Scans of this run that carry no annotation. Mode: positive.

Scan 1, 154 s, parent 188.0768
   mass/charge         I(rel)
-----------------------------
       188.077           1000
       144.044            664
       107.029            175
       145.050            163
       147.031            112
       173.050            106
       146.024            101
       172.042            100
       160.041             99
       161.050             97
        94.019             94
        95.003             74
       148.038             73
       122.020             66

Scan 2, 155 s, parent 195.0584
   mass/charge         I(rel)
-----------------------------
       138.028           1000
       195.059            316
       110.028            225
       123.002            124
       139.032             58
        83.011             51
       108.996             33

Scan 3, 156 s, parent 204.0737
   mass/charge         I(rel)
-----------------------------
       204.075           1000
       160.041            781
       202.095            649
       120.040            478
        80.984            429
       161.049            427
       174.060            361
       202.059            348
       136.037            335
       122.018            330
       187.068            322
       162.057            318
       159.034            295
       148.040            295

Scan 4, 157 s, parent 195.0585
   mass/charge         I(rel)
-----------------------------
       138.028           1000
       195.059            295
       110.028            206
       123.002            106
       193.021             95
       139.032             57
        83.011             52
       108.996             35

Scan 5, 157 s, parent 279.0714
   mass/charge         I(rel)
-----------------------------
       124.047           1000
       108.001            667
       204.016            486
       155.977            399
       120.039            286
       221.055            275
        92.003            206
       213.087            193
       186.003            172
       177.023            145
       279.072            115
        86.048             91
       144.992             87
       122.029             74

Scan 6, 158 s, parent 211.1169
   mass/charge         I(rel)
-----------------------------
       154.038           1000
       211.118            380
       138.090            324
        70.013            288
        98.014            273
        86.048            215
       183.118            213
       161.073            148
       153.030            138
       155.119            134
       121.042            133
       150.018            110
       155.043            108
       114.049            105

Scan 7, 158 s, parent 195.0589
   mass/charge         I(rel)
-----------------------------
       138.028           1000
       195.059            327
       110.028            244
       193.020            163
       123.002            130
        83.011             70
       139.032             45
       108.996             32
        91.007             25

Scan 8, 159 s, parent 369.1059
   mass/charge         I(rel)
-----------------------------
       177.023           1000
       144.992            542
       178.027            108
       116.992             81
       149.024             81
       145.996             57

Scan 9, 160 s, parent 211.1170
   mass/charge         I(rel)
-----------------------------
       211.117           1000
       137.069            804
       136.062            685
       154.038            583
       114.049            570
        70.013            510
       138.090            493
       193.104            358
       160.065            356
       149.071            285
       175.091            280
       183.120            214
       121.035            207
       166.090            193

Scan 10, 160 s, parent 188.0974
   mass/charge         I(rel)
-----------------------------
       144.044           1000
       122.019            589
       107.030            443
       147.031            378
       160.042            361
       162.057            297
        95.003            268
       145.050            258
       118.023            243
       132.042            209
       125.056            207
       130.024            199
       172.045            189
       186.059            186

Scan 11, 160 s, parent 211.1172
   mass/charge         I(rel)
-----------------------------
       211.117           1000
        70.012            849
       114.049            740
       154.038            716
       138.090            648
       183.119            315
        71.992            246
       137.069            244
       136.060            237
       166.091            172
       193.104            142
       160.066            133
       149.072            129
       194.089            108

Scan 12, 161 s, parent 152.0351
   mass/charge         I(rel)
-----------------------------
       134.022           1000
       133.013            716
       106.021            459
        95.998            348
        79.004            233
       117.016            214
       152.036            184
       122.019            137
       135.026             74
       116.007             73
       132.006             72
       109.008             71
       123.025             71
       124.022             60

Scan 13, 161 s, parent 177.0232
   mass/charge         I(rel)
-----------------------------
       147.031           1000
       148.039            748
       160.065            686
       159.058            663
       118.022            659
       175.091            584
       110.017            562
        88.990            552
       133.014            529
       134.021            481
       145.041            448
       149.073            419
       117.016            391
        80.984            363

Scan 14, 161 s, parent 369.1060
   mass/charge         I(rel)
-----------------------------
       177.023           1000
       144.992            618
       163.006            475
       178.026            130
       149.025            116
       116.992             93
       135.005             91
       367.154             73
       145.995             58
       164.008             50
        98.051             49
       152.034             33
       350.127             31
        88.989             29

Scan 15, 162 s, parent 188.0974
   mass/charge         I(rel)
-----------------------------
       144.044           1000
       118.024            821
       175.031            302
       147.032            300
       162.057            293
       122.019            222
       119.031            218
       132.041            211
       107.028            188
       160.042            185
       186.062            168
       145.047            160
       131.033            159
       173.051            151

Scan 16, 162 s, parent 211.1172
   mass/charge         I(rel)
-----------------------------
       211.118           1000
       138.090            923
        70.012            895
       154.038            732
       114.049            587
        98.014            529
       167.037            474
       183.119            460
       153.024            210
       137.069            171
       155.118            139
       166.088            133
        86.048            128
       110.018            126

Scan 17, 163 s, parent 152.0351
   mass/charge         I(rel)
-----------------------------
       134.022           1000
       133.014            768
       106.021            641
        95.998            334
       117.016            260
        79.004            240
       152.035            112
       135.024             82
       116.008             77
       104.005             75
       108.001             74
       111.997             73
       122.021             71
       109.008             63

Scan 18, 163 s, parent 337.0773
   mass/charge         I(rel)
-----------------------------
       163.006           1000
       135.006            179
       144.992            133
       164.009            108
       335.151             69
       152.036             69
       335.125             61
       116.992             57
       204.073             49
       120.040             42
       136.037             39
       186.061             38
       111.000             35
       134.022             34

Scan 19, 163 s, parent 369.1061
   mass/charge         I(rel)
-----------------------------
       163.005           1000
       177.023            883
       144.992            490
       135.005            167
       367.156            152
       116.992            135
       149.025             94
       178.026             85
       164.009             82
       114.085             65
       367.122             64
       350.126             57
       352.103             51
       190.056             50

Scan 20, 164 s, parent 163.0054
   mass/charge         I(rel)
-----------------------------
       107.029           1000
       134.021            650
        88.990            494
       120.040            400
       133.014            386
       121.036            373
       106.021            361
       161.038            288
       122.020            282
       108.035            270
       109.008            236
       133.037            228
        80.000            210
       161.074            209

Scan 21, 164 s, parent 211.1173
   mass/charge         I(rel)
-----------------------------
       211.118           1000
       138.090            720
       154.039            569
        70.012            559
        98.014            493
       114.050            462
       183.120            275
        71.992            119
       167.038            116
       105.026             92
       155.119             90
       127.047             82
       194.087             80
       166.090             79

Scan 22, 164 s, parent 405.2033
   mass/charge         I(rel)
-----------------------------
       136.037           1000
       247.085            812
        86.048            540
       195.060            455
       211.118            363
       120.039            340
       403.180            307
       202.059            173
       204.074            137
       163.006            135
       150.055            114
       193.022            111
       248.089            111
       402.193            110

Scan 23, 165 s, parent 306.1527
   mass/charge         I(rel)
-----------------------------
       131.010           1000
        95.002            765
       306.154            389
       304.138            376
       103.010            259
       160.042            252
        96.034            211
       212.100            186
       304.100            185
       176.039            171
       188.042            149
       202.055            146
       112.068            145
       304.172            141

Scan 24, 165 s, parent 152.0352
   mass/charge         I(rel)
-----------------------------
       134.021           1000
       133.013            595
       106.021            475
       117.016            175
        95.998            165
       110.017            148
       152.037            133
        93.011            104
       108.002             94
        79.005             87
       109.010             82
       122.021             79
       135.028             77
        82.963             75

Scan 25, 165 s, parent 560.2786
   mass/charge         I(rel)
-----------------------------
       560.276           1000
       558.223            940
       285.166            657
       557.216            566
       163.005            438
       239.155            384
       195.058            372
        95.998            318
       110.027            288
       245.090            268
       286.170            184
       213.096            168
        86.048            163
       211.120            162

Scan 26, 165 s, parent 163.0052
   mass/charge         I(rel)
-----------------------------
       134.022           1000
       107.029            916
        88.991            553
       106.022            490
       122.018            432
       120.039            428
       133.014            363
       118.023            312
       146.048            307
       146.024            303
       133.038            253
       148.038            233
       119.031            214
        80.000            210

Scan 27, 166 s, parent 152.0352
   mass/charge         I(rel)
-----------------------------
       134.021           1000
       133.014            576
       106.020            385
       152.036            199
       110.017            169
        79.004            155
        96.000            148
       117.015            143
        82.965            110
       104.992             83
        80.984             83
       150.019             80
       135.027             72
       122.020             66

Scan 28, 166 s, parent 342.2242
   mass/charge         I(rel)
-----------------------------
       340.142           1000
       229.130            895
       340.105            396
       120.040            331
       146.023            280
        70.012            263
        95.998            209
       282.089            180
       164.037            172
        86.048            168
       114.012            168
       176.040            168
       230.132            141
       184.104            140

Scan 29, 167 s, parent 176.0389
   mass/charge         I(rel)
-----------------------------
       176.039           1000
       146.023            523
       160.067            507
       148.039            481
       133.014            471
       160.043            371
       134.022            347
       147.031            309
       145.042            253
        80.984            245
       108.002            229
       120.039            229
       131.031            220
       130.025            215

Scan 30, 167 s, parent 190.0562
   mass/charge         I(rel)
-----------------------------
       147.032           1000
       190.057            656
       148.039            455
       144.044            353
       146.024            349
       188.077            345
       108.000            337
       118.023            299
       162.057            268
       172.044            176
       134.020            174
       133.015            173
       188.042            167
       160.041            164

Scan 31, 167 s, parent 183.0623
   mass/charge         I(rel)
-----------------------------
       183.062           1000
       115.012            271
       121.035             97
       142.027             95
       168.036             82
       163.090             80
       122.043             55
       135.053             52
       133.037             45
       136.038             42
       108.026             28
       137.070             28
       148.066             26
       141.016             22

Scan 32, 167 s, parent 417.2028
   mass/charge         I(rel)
-----------------------------
       127.047           1000
       155.047            974
       415.179            516
       415.213            339
       195.058            322
       120.040            303
       277.135            261
       190.058            248
        98.051            228
       414.181            212
        70.013            207
       110.027            175
        86.048            151
       302.134            149

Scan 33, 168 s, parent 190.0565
   mass/charge         I(rel)
-----------------------------
       190.057           1000
       108.001            584
       146.024            505
       147.032            360
       148.039            260
        95.003            251
       133.013            227
       109.008            159
       144.044            114
       118.023            105
       162.057             94
       188.077             85
       188.041             85
        95.999             71

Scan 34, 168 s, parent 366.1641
   mass/charge         I(rel)
-----------------------------
       136.024           1000
       204.097            491
       148.026            483
       163.005            257
       366.160            179
       364.151            126
       137.025             90
       205.100             73
       135.006             48
       309.120             47
       195.059             44
        98.051             44
       120.040             39
       144.991             37

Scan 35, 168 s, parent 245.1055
   mass/charge         I(rel)
-----------------------------
       154.039           1000
       120.040            602
       159.057            249
       172.080            198
       229.049            188
       146.024            180
       245.105            177
       188.042            170
       108.000            161
       136.038            151
        70.012            150
       153.031            145
       200.079            116
       243.091            110

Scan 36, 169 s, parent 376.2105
   mass/charge         I(rel)
-----------------------------
       233.141           1000
       376.211            321
       235.121            220
       234.143            139
       374.150            122
       279.151            109
       121.048             87
       148.040             87
       374.186             86
       120.040             73
       165.069             36
       195.057             35
       150.019             35
        95.998             32

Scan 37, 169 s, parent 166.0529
   mass/charge         I(rel)
-----------------------------
       148.039           1000
       133.013            811
       107.029            334
       120.040            326
       136.038            302
       166.054            292
       147.031            271
       110.018            225
       146.024            202
       137.032            199
       106.021            196
        80.984            154
       164.112            139
       164.038            138

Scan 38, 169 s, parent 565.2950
   mass/charge         I(rel)
-----------------------------
       213.097           1000
       163.006            350
       562.292            310
       562.239            235
       563.212            234
       195.059            204
       197.100            193
       184.068            187
       214.098            167
       116.029            157
       209.066            146
       110.028            145
       243.122            137
        86.048            136

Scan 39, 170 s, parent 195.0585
   mass/charge         I(rel)
-----------------------------
       138.028           1000
       195.059            325
       110.028            241
       123.002            137
        83.011             55
       139.030             54
       108.996             40
       149.070             31

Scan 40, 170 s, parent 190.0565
   mass/charge         I(rel)
-----------------------------
       190.057           1000
       146.024            473
       147.031            369
        95.003            304
       108.000            300
       133.013            250
       164.038            248
       148.039            226
       162.058            184
       144.044            181
       188.077            167
       109.008            163
       118.023            133
       135.043            131

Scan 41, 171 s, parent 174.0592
   mass/charge         I(rel)
-----------------------------
       174.060           1000
       130.026            619
        95.003            283
       131.033            213
       132.042            187
        93.010            148
       117.016            137
       133.014            125
       172.044             86
       148.040             83
       144.042             78
       159.033             69
        80.000             65
       145.040             55

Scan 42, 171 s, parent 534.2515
   mass/charge         I(rel)
-----------------------------
       136.038           1000
       532.212            549
       220.119            272
       531.230            246
       195.058            239
       240.076            207
       163.006            192
       333.215            186
       110.028            178
       274.087            178
       532.306            176
       129.025            173
        86.048            159
       120.040            143

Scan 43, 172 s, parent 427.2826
   mass/charge         I(rel)
-----------------------------
       183.119           1000
       211.117            604
       328.208            547
       197.099            398
       231.145            357
       169.101            355
       267.128            302
        70.012            257
       425.244            222
       425.166            183
        86.048            162
       425.199            151
       184.122            141
       427.283            116

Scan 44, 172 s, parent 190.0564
   mass/charge         I(rel)
-----------------------------
       190.057           1000
       146.023            599
       164.037            555
       147.031            387
       133.014            312
       108.001            299
       148.039            284
       162.057            273
        95.003            237
       144.044            225
       188.076            215
       135.043            150
       188.041            135
       134.020            132

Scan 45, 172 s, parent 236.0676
   mass/charge         I(rel)
-----------------------------
       190.057           1000
       148.003            908
       162.058            757
       148.039            535
       147.031            490
       144.044            406
       176.039            335
       172.043            303
       120.002            275
       149.011            264
       218.055            254
       122.019            236
       160.042            234
       133.015            224

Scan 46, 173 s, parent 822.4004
   mass/charge         I(rel)
-----------------------------
       822.407           1000
       368.144            954
       155.058            581
       481.235            492
       110.028            350
       341.158            307
       369.136            283
       156.043            249
       342.143            204
       820.393            183
       804.385            174
       667.323            171
       240.075            171
       159.058            167

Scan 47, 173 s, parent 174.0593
   mass/charge         I(rel)
-----------------------------
       174.059           1000
       130.026            864
       103.010            448
       133.013            374
       131.033            321
       148.039            317
       160.065            278
        95.003            268
       158.026            245
       146.024            215
       147.032            196
       132.043            192
       144.045            141
       115.012            121

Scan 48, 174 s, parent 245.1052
   mass/charge         I(rel)
-----------------------------
       154.038           1000
       120.040            961
        98.015            346
       172.080            195
       160.041            194
       245.108            190
       188.041            189
       146.024            181
       108.001            159
       159.057            158
       202.058            152
       243.091            151
       103.009            145
       229.051            134

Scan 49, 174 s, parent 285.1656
   mass/charge         I(rel)
-----------------------------
       183.086           1000
       239.156            839
       145.064            736
       283.126            655
       197.104            589
       131.046            541
       169.069            536
       157.066            496
       105.025            469
       143.048            454
       268.099            394
       195.063            386
       155.050            381
       211.121            379

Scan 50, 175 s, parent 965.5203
   mass/charge         I(rel)
-----------------------------
       285.166           1000
       303.177            420
       286.170            198
       304.182             92
       239.157             59
       163.027             56
       145.013             34
       257.132             30
       229.098             27
       287.175             23
       257.169             21
       447.231             21

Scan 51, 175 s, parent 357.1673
   mass/charge         I(rel)
-----------------------------
       120.040           1000
       357.167            924
       146.024            809
       355.154            700
        95.998            661
       166.055            405
        86.048            293
        84.032            293
       197.100            252
       338.118            159
       228.073            156
       164.038            152
       108.000            143
       340.141            142

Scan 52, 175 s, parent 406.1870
   mass/charge         I(rel)
-----------------------------
       136.038           1000
       247.085            364
        86.048            143
       152.071            137
       202.058            130
       132.064            116
       404.161            105
       404.192            104
       120.039            103
       137.041            102
       209.102             66
        83.995             65
       180.072             62
       141.028             59

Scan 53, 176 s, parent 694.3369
   mass/charge         I(rel)
-----------------------------
       159.057           1000
       156.042            811
       694.334            728
       110.028            719
       155.058            655
       691.347            182
       342.142            174
       692.287            147
       240.076            142
        86.047            137
       692.349            136
       163.006            131
       324.131            128
       353.168            127

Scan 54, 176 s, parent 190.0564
   mass/charge         I(rel)
-----------------------------
       190.057           1000
       146.024            599
       147.031            465
       108.000            448
       188.041            372
       162.058            342
       148.039            338
       160.042            315
       144.044            285
       188.078            248
       133.013            228
       162.021            226
       134.021            214
       172.044            210

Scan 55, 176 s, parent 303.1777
   mass/charge         I(rel)
-----------------------------
       211.122           1000
       131.047            952
       301.139            733
       158.083            544
       119.044            500
       301.106            487
       169.068            473
       183.086            415
       258.091            409
       216.074            408
       192.072            407
       136.036            392
        98.929            387
       190.057            386

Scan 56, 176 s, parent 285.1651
   mass/charge         I(rel)
-----------------------------
       283.126           1000
       268.099            678
       126.088            508
       283.092            308
       240.079            291
       183.087            261
       195.063            246
       242.093            224
       120.040            220
       239.155            216
       267.094            213
       160.043            207
       157.067            198
       269.104            197

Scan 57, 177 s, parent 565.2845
   mass/charge         I(rel)
-----------------------------
       110.028           1000
       159.058            849
       155.058            533
       565.286            464
       520.262            192
       156.042            188
       324.130            109
       548.260             99
       160.061             96
       296.133             95
       341.158             79
       521.265             73
       197.100             68
       111.031             66

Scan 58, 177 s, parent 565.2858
   mass/charge         I(rel)
-----------------------------
       159.057           1000
       110.028            958
       156.042            727
       155.058            471
       565.286            344
       520.263            181
       160.061            117
       342.142            107
       324.129             92
       197.100             83
       548.260             82
       296.133             79
       325.115             71
       187.057             70

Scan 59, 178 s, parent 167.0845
   mass/charge         I(rel)
-----------------------------
       138.041           1000
       137.033            901
       109.032            392
       152.059            174
       167.086            144
        95.013            138
       111.011             93
       139.044             84
       148.040             82
       124.023             77
       121.035             67
       125.031             66
       123.016             55
       109.010             44

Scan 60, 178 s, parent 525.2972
   mass/charge         I(rel)
-----------------------------
       227.089           1000
       110.028            898
        86.048            283
       525.297            275
       158.083            157
       209.076            153
       522.173            129
       523.213            106
       228.091             97
       522.211             96
       156.042             83
       436.247             82
       340.183             75
       251.128             59

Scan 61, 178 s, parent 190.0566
   mass/charge         I(rel)
-----------------------------
       190.057           1000
       147.031            409
       188.040            346
       146.023            324
       188.076            282
       162.020            246
       116.007            237
       144.044            229
       133.015            196
       130.026            187
       174.060            186
       162.057            180
       148.038            172
       160.043            165

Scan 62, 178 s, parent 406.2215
   mass/charge         I(rel)
-----------------------------
       406.222           1000
       136.038            971
       152.072            614
       404.189            591
       404.145            450
       141.027            431
       247.084            389
       120.039            387
       150.055            374
       202.058            325
       209.101            306
        86.048            273
       195.058            260
        83.995            209

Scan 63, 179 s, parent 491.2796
   mass/charge         I(rel)
-----------------------------
       233.103           1000
       136.038            841
       293.136            668
       295.147            652
       329.160            648
       392.206            568
       147.009            539
       489.221            453
       261.101            427
       489.193            417
       197.100            411
       488.217            382
       311.149            343
       491.278            291

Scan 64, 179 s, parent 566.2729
   mass/charge         I(rel)
-----------------------------
       159.057           1000
       110.028            909
       156.042            784
       155.058            374
       566.273            295
       520.263            142
       160.061            117
       342.142            103
       325.115             96
       324.130             89
       197.100             85
       296.132             82
       187.056             80
       548.257             72

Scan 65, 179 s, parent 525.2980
   mass/charge         I(rel)
-----------------------------
       110.028           1000
       227.088            888
       522.175            435
       523.213            311
       525.293            290
        86.048            254
       523.243            252
       523.180            247
       158.083            237
       209.075            215
       214.080            176
       334.092            169
       366.122            147
       163.004            142

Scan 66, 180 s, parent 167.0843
   mass/charge         I(rel)
-----------------------------
       138.041           1000
       137.033            803
       148.040            391
       133.014            350
       152.060            350
       167.086            312
       110.018            271
       109.033            262
       121.035            202
       124.023            198
       147.033            182
       123.015            140
       109.009            135
       115.010            133

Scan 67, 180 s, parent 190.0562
   mass/charge         I(rel)
-----------------------------
       190.056           1000
       147.031            943
       146.024            507
       160.041            394
       144.044            311
       188.077            278
       148.038            274
       133.013            273
       159.057            253
       162.020            251
       174.058            251
       117.015            247
       134.022            241
       188.042            237

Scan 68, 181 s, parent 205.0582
   mass/charge         I(rel)
-----------------------------
       178.055           1000
       205.059            497
       145.029            295
       163.041            215
       117.027            188
       162.031            174
       115.012            163
       141.032            154
       179.059            151
       160.042            123
       116.019            118
       144.021            115
       187.053            105
       138.017             98

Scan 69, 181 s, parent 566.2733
   mass/charge         I(rel)
-----------------------------
       159.058           1000
       110.028            863
       156.042            682
       155.058            369
       566.274            318
       520.263            132
       564.226            122
       564.339             95
       324.129             86
       197.099             85
       160.062             84
       296.132             82
       564.297             82
       325.117             77

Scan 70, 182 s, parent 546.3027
   mass/charge         I(rel)
-----------------------------
       546.303           1000
       366.230            327
       384.243            258
       195.059            202
       544.219            146
       367.233             88
       543.225             75
       543.278             60
       163.006             58
       385.244             54
       309.164             53
       313.164             49
       110.027             44
       177.025             43

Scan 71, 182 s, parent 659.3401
   mass/charge         I(rel)
-----------------------------
       344.168           1000
       227.078            405
       169.065            362
       659.341            336
       141.065            237
       199.080            228
       120.040            181
       345.171            179
       491.243            149
       657.319            135
       657.283            129
       229.094            121
       656.245            118
       245.104            103

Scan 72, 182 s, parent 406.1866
   mass/charge         I(rel)
-----------------------------
        98.051           1000
       136.038            687
       404.143            457
       404.192            444
       150.056            382
       404.242            241
        80.983            223
       120.040            195
       247.085            180
       263.155            169
        86.048            166
       214.084            143
       110.026            134
       166.054            131

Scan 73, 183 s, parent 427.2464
   mass/charge         I(rel)
-----------------------------
        86.048           1000
       197.100            662
       183.120            247
       203.112            183
       211.118            148
       328.209            138
       425.176            131
       231.145            107
       425.237            104
        70.012            102
       195.058             95
        83.996             73
       233.142             69
       154.089             68

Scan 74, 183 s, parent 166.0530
   mass/charge         I(rel)
-----------------------------
       148.040           1000
       133.014            554
       109.009            349
       166.053            241
       124.035            175
       151.027            122
       134.018             81
       105.013             80
       104.006             68
        79.999             65
       152.060             63
       110.016             61
       122.018             59
       146.023             49

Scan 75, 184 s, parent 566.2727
   mass/charge         I(rel)
-----------------------------
       159.058           1000
       156.042            907
       110.028            906
       566.272            456
       155.058            267
       564.231            174
       342.144            141
       563.249            135
       197.099            120
       520.263            115
       564.339            110
        86.049            102
       548.261             99
       181.138             98

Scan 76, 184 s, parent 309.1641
   mass/charge         I(rel)
-----------------------------
       227.068           1000
       295.103            770
        95.998            746
       144.043            472
       307.125            422
       120.039            395
       173.050            380
        80.984            375
       242.095            363
       136.037            358
       252.082            342
       266.099            341
       160.042            309
       226.061            282

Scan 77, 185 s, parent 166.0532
   mass/charge         I(rel)
-----------------------------
       148.040           1000
       133.014            519
       166.054            326
       109.009            256
       124.035            197
       151.028            132
       104.004             85
       149.043             75
       105.013             69
       122.020             53
       108.000             40
       164.074             40
        94.019             39
       134.017             39

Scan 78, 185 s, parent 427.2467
   mass/charge         I(rel)
-----------------------------
        86.048           1000
       197.100            580
       267.128            330
       425.201            257
       425.166            227
       313.139            226
       216.097            214
       203.112            203
       195.059            198
       157.100            176
       120.038            147
       154.088            135
       183.119            128
       424.172            120

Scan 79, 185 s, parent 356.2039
   mass/charge         I(rel)
-----------------------------
       354.158           1000
       354.124            755
        86.048            400
       197.101            399
        80.984            224
       338.126            203
       163.090            190
       339.122            185
       312.109            180
       294.091            179
       310.131            177
       163.007            177
       181.139            175
       340.102            174

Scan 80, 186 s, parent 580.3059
   mass/charge         I(rel)
-----------------------------
       197.100           1000
       225.099            568
       183.082            475
       452.243            428
       407.220            389
       228.110            342
       578.268            161
       578.210            152
       211.081            147
        86.048            142
       577.251            141
       170.060            134
       408.221            133
       296.178            126

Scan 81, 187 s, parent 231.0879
   mass/charge         I(rel)
-----------------------------
       215.055           1000
       231.088            503
       216.062            443
       121.035            324
       199.058            190
       217.064             47
       188.076             36
       186.062             35
       187.057             35
       122.040             35
       160.042             33
       229.074             31
       108.025             29
       214.057             28

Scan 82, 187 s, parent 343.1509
   mass/charge         I(rel)
-----------------------------
       146.024           1000
       120.040            748
        95.998            719
       343.152            646
       341.141            222
       341.172            186
       184.068            145
       147.028            134
       166.053            128
        86.047            115
       192.038            115
       341.105            104
       326.124             98
       226.060             93

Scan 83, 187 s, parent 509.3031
   mass/charge         I(rel)
-----------------------------
       155.046           1000
       240.147            725
       506.300            507
       285.173            456
       152.072            419
       507.297            295
       507.211            244
        70.013            240
        86.048            236
       268.144            236
       180.071            203
       211.118            187
       322.160            179
       506.216            167

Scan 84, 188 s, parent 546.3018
   mass/charge         I(rel)
-----------------------------
       546.303           1000
       384.242            349
       366.230            267
       544.237            189
       313.163            147
       543.214            105
       385.247             89
       543.266             84
       136.036             77
       163.006             76
       120.040             74
       147.007             74
       195.058             68
       110.026             62

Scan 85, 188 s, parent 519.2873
   mass/charge         I(rel)
-----------------------------
       120.039           1000
       163.005            412
       407.220            304
       276.113            288
       517.220            260
       233.140            255
       110.028            225
       516.193            197
       165.068            174
        86.047            167
       261.102            155
       227.087            133
       278.130            126
       197.099             98

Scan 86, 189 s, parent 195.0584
   mass/charge         I(rel)
-----------------------------
       138.028           1000
       195.058            299
       110.028            234
       123.002            122
       139.031             62
        83.011             51
       108.996             36

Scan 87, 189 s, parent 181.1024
   mass/charge         I(rel)
-----------------------------
       138.041           1000
       139.048            404
       109.033            214
       111.049            197
       181.101            134
        95.015            132
       115.012            111
       121.032             97
       140.051             96
       137.036             85
       140.033             80
       122.019             76
       135.054             75
       179.091             73

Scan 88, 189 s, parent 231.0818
   mass/charge         I(rel)
-----------------------------
       215.055           1000
       231.082            800
       216.062            452
       121.035            359
       173.049            279
       229.072            271
       174.059            245
       188.076            244
       187.060            218
       160.042            194
       188.047            188
       214.058            185
       134.023            179
       159.056            172

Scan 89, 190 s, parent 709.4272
   mass/charge         I(rel)
-----------------------------
       211.117           1000
       709.429            681
       183.118            593
       184.077            506
       368.181            303
       310.196            301
       269.102            283
       578.330            244
       367.222            224
       706.355            205
       343.184            196
       707.334            196
       707.293            191
       550.334            163

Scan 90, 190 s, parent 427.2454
   mass/charge         I(rel)
-----------------------------
        86.048           1000
       425.198            646
       425.164            633
       197.099            577
       195.058            533
       425.236            429
       154.088            332
       267.129            324
       120.040            311
       157.099            264
       410.149            248
       424.171            243
       163.005            219
       313.138            217

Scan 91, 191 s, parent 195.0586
   mass/charge         I(rel)
-----------------------------
       138.029           1000
       195.059            297
       110.028            230
       123.002            131
       139.031             62
        83.011             47
       108.996             41

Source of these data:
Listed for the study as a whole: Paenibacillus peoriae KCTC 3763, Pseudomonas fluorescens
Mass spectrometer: impact HD
Preparation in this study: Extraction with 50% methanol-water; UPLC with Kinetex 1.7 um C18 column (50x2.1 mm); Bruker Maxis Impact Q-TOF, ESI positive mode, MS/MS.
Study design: Bacterial strains (Paenibacillus peoriae, Pseudomonas fluorescens and an unknown Paenibacillus) were grown on ground coffee and sampled over a time course of 0 to 7 days. Coffee without inoculum serves as a matrix control.
Sample: material: ground coffee culture extract; time: day 4; extract: 50% methanol in water
Title: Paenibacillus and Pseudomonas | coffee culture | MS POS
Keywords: Coffee, Microbial culture
Repository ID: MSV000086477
